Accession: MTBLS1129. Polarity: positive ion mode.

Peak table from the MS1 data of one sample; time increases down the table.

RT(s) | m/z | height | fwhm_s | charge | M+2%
388 | 271.650 | 7.8e3 | 4 | - | -
388 | 805.502 | 6.9e3 | 3 | 2 | -
388 | 836.499 | 5.8e3 | 3 | 2 | -
388 | 794.014 | 5.7e3 | 3 | 2 | -
388 | 288.642 | 4.9e3 | 4 | - | -
388 | 435.222 | 4.6e3 | 2 | - | -
388 | 525.573 | 3.9e3 | 1 | - | -
388 | 368.546 | 3.8e3 | 3 | 3 | -
388 | 304.625 | 3.7e3 | 3 | - | -
388 | 470.791 | 3.7e3 | 3 | - | -
388 | 738.944 | 3.7e3 | 2 | 2 | -
388 | 583.306 | 3.1e3 | 4 | - | -
388 | 560.806 | 2.9e3 | 4 | - | -
388 | 289.654 | 2.4e4 | 3 | - | -
388 | 533.841 | 2.1e4 | 3 | 2 | -
388 | 373.871 | 1.2e4 | 3 | 3 | -
388 | 282.652 | 1.2e4 | 5 | 2 | -
388 | 426.568 | 1.1e4 | 3 | - | -
388 | 508.286 | 1.1e4 | 3 | - | -
388 | 590.329 | 1.1e4 | 5 | - | -
388 | 518.774 | 1.0e4 | 4 | 1 | -
388 | 177.957 | 9.2e3 | 6 | - | -
388 | 282.167 | 6.6e3 | 3 | - | -
388 | 999.591 | 6.6e3 | 3 | - | -
388 | 551.315 | 4.7e3 | 3 | 2 | -
388 | 771.959 | 4.7e3 | 3 | 2 | -
388 | 501.296 | 4.5e3 | 2 | 2 | -
388 | 624.297 | 4.4e3 | 9 | - | -
388 | 591.799 | 3.6e3 | 4 | - | -
388 | 159.947 | 3.5e3 | 5 | - | -
388 | 492.810 | 3.5e3 | 3 | - | -
388 | 506.789 | 3.2e3 | 3 | - | -
388 | 751.980 | 2.9e3 | 2 | - | -
388 | 280.081 | 2.9e3 | 2 | - | -
389 | 420.287 | 1.8e4 | 3 | 1 | -
389 | 913.532 | 1.6e4 | 2 | 1 | 16
389 | 717.945 | 1.5e4 | 3 | 2 | -
389 | 552.318 | 1.3e4 | 3 | 2 | -
389 | 759.971 | 1.0e4 | 2 | 2 | -
389 | 510.286 | 1.0e4 | 3 | 2 | -
389 | 736.914 | 1.0e4 | 3 | 2 | -
389 | 364.261 | 9.4e3 | 3 | 1 | -
389 | 770.961 | 9.3e3 | 3 | 2 | -
389 | 477.779 | 7.9e3 | 3 | - | -
389 | 240.099 | 7.7e3 | 4 | - | -
389 | 875.586 | 7.6e3 | 2 | 1 | -
389 | 521.828 | 7.0e3 | 1 | - | -
389 | 981.610 | 6.9e3 | 2 | 1 | -
389 | 439.896 | 6.1e3 | 2 | - | -
389 | 509.287 | 6.0e3 | 3 | 2 | -
389 | 810.441 | 4.4e3 | 3 | 2 | -
389 | 728.931 | 4.2e3 | 3 | 2 | -
389 | 449.784 | 4.1e3 | 3 | - | -
389 | 499.530 | 4.0e3 | 2 | - | -
389 | 628.289 | 3.8e3 | 9 | - | -
389 | 387.195 | 3.8e3 | 5 | - | -
389 | 143.953 | 3.3e3 | 3 | - | -
389 | 844.989 | 3.1e3 | 4 | - | -
389 | 240.625 | 3.0e3 | 4 | - | -
389 | 525.750 | 2.9e3 | 2 | - | -
389 | 456.217 | 1.8e4 | 4 | - | -
389 | 284.292 | 1.5e4 | 3 | - | -
389 | 417.235 | 1.4e4 | 4 | 1 | -
389 | 239.636 | 1.1e4 | 2 | - | -
389 | 479.295 | 7.5e3 | 2 | - | -
389 | 290.640 | 7.4e3 | 3 | 2 | -
389 | 805.001 | 7.2e3 | 3 | - | -
389 | 251.149 | 6.5e3 | 3 | - | -
389 | 494.218 | 6.5e3 | 3 | 1 | 40
389 | 562.311 | 6.1e3 | 5 | - | -
389 | 507.285 | 6.0e3 | 4 | - | -
389 | 230.638 | 5.9e3 | 4 | 2 | -
389 | 247.630 | 5.8e3 | 5 | - | -
389 | 331.620 | 5.0e3 | 5 | - | -
389 | 998.089 | 4.8e3 | 2 | - | -
389 | 476.746 | 4.6e3 | 4 | - | -
389 | 395.253 | 4.2e3 | 4 | - | -
389 | 578.277 | 3.9e3 | 5 | - | -
389 | 482.585 | 3.3e3 | 2 | - | -
389 | 782.008 | 3.2e3 | 3 | - | -
389 | 260.658 | 2.3e4 | 4 | 2 | -
389 | 474.230 | 1.2e4 | 4 | - | -
389 | 451.211 | 5.1e3 | 4 | - | -
389 | 583.812 | 4.3e3 | 4 | - | -
389 | 781.494 | 3.1e3 | 2 | - | -
390 | 322.631 | 2.2e4 | 10 | 2 | -
390 | 623.295 | 1.7e4 | 8 | - | -
390 | 314.642 | 8.9e3 | 10 | 2 | -
390 | 506.277 | 7.5e3 | 5 | - | -
390 | 257.601 | 6.0e3 | 4 | - | -
390 | 644.262 | 5.7e3 | 7 | - | -
390 | 331.126 | 5.5e3 | 10 | - | -
390 | 645.279 | 4.4e3 | 8 | - | -
390 | 612.321 | 3.8e3 | 9 | - | -
390 | 629.312 | 2.0e4 | 3 | - | -
390 | 503.324 | 1.2e4 | 2 | - | -
390 | 564.297 | 5.5e3 | 4 | 1 | -
391 | 198.940 | 1.1e4 | 1 | - | -
391 | 101.950 | 9.0e3 | 1 | - | -
391 | 231.909 | 8.1e3 | 1 | - | -
